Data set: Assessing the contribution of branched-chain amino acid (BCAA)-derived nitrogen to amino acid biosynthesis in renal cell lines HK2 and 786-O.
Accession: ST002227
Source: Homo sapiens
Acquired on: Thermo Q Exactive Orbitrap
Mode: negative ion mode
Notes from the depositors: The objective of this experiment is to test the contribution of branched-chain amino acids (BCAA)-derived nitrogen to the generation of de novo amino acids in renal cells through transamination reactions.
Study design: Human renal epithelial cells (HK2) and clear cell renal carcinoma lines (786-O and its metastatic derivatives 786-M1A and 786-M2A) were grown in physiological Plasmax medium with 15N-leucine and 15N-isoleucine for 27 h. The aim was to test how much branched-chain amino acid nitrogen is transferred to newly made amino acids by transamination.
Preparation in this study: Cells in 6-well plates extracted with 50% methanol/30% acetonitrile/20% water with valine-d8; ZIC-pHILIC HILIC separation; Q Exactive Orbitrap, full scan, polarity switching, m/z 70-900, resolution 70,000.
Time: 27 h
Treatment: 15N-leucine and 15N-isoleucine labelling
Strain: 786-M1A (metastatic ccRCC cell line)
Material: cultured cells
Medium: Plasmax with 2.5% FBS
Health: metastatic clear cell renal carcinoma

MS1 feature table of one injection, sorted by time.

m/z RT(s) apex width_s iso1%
505.826 1060 3.3e5 10 -
689.737 1060 3.2e5 8 -
617.776 1060 3.1e5 10 -
583.773 1060 2.4e5 9 -
299.881 1060 1.6e5 8 -
364.361 1060 1.1e5 9 -
312.894 1061 5.2e5 13 -
684.735 1061 4.9e5 9 -
636.756 1061 4.9e5 7 21
286.916 1061 4.2e5 14 -
465.834 1061 4.2e5 12 -
326.908 1061 4.1e5 13 -
418.856 1061 3.8e5 12 -
392.880 1061 3.5e5 18 -
253.905 1061 3.5e5 17 -
498.843 1061 2.6e5 9 -
584.805 1061 2.5e5 8 -
484.829 1061 2.4e5 13 -
478.841 1061 2.2e5 9 -
686.732 1061 2.2e5 9 -
372.859 1061 2.2e5 8 -
166.964 1061 1.7e5 12 -
81.015 1061 9.1e4 13 -
266.913 1062 7.6e5 17 -
622.761 1062 5.4e5 11 -
378.864 1062 4.8e5 12 -
100.989 1062 4.5e5 13 -
728.724 1062 2.5e5 9 -
194.868 1062 2.1e5 51 -
600.779 1062 1.7e5 9 -
511.811 1062 1.6e5 9 -
706.742 1062 9.4e4 8 -
660.717 1064 7.1e5 10 -
371.846 1064 6.8e5 8 27
272.900 1064 6.6e5 17 -
187.934 1064 4.4e5 17 -
472.832 1064 3.7e5 12 -
290.893 1064 3.4e5 10 -
477.809 1064 2.9e5 12 -
580.769 1064 2.5e5 11 -
556.750 1064 2.5e5 9 -
591.761 1064 2.3e5 7 -
415.836 1064 2.1e5 9 -
485.796 1064 2.1e5 7 -
662.715 1064 1.9e5 9 -
481.807 1064 1.9e5 9 -
310.858 1064 1.8e5 13 -
100.964 1064 1.7e5 18 -
218.926 1064 1.7e5 9 -
412.831 1064 1.5e5 9 -
262.915 1064 1.3e5 9 -
224.921 1064 1.2e5 8 -
611.758 1064 1.1e5 12 -
410.834 1065 7.6e5 12 -
388.851 1065 7.1e5 13 -
140.939 1065 5.1e5 15 -
594.745 1065 4.8e5 10 -
344.861 1065 4.2e5 14 -
426.807 1065 3.9e5 9 -
384.815 1065 3.6e5 12 -
391.842 1065 3.4e5 10 -
638.733 1065 3.3e5 9 -
518.795 1065 3.2e5 9 -
306.867 1065 3.0e5 14 -
166.936 1065 3.0e5 13 -
220.944 1065 2.9e5 16 -
98.024 1065 2.8e5 73 -
309.872 1065 2.7e5 10 -
490.778 1065 2.5e5 8 -
504.755 1065 1.9e5 10 -
700.707 1065 1.9e5 8 -
184.935 1065 1.5e5 9 -
360.835 1065 1.2e5 9 -
244.867 1065 7.4e4 8 -
532.771 1066 6.4e5 13 -
244.930 1066 4.6e5 21 -
206.928 1066 4.2e5 18 -
464.762 1066 3.9e5 10 -
141.973 1066 3.7e5 18 -
404.825 1066 3.7e5 12 -
344.852 1066 3.4e5 21 -
570.726 1066 3.2e5 10 -
548.745 1066 2.7e5 9 -
97.983 1066 2.4e5 19 -
488.807 1066 2.0e5 11 -
180.951 1066 1.9e5 19 -
450.816 1066 1.8e5 19 -
413.835 1066 1.7e5 8 -
494.815 1066 1.7e5 10 -
289.898 1066 1.2e5 17 -
594.769 1066 1.2e5 4 -
616.752 1066 1.2e5 5 -
664.739 1066 1.2e5 6 -
328.866 1066 1.1e5 9 -
246.896 1066 6.5e4 9 -
375.843 1067 2.8e5 13 -
238.897 1067 2.6e5 11 -
398.790 1067 2.3e5 10 -
198.962 1067 2.1e5 17 -
278.851 1067 2.1e5 11 -
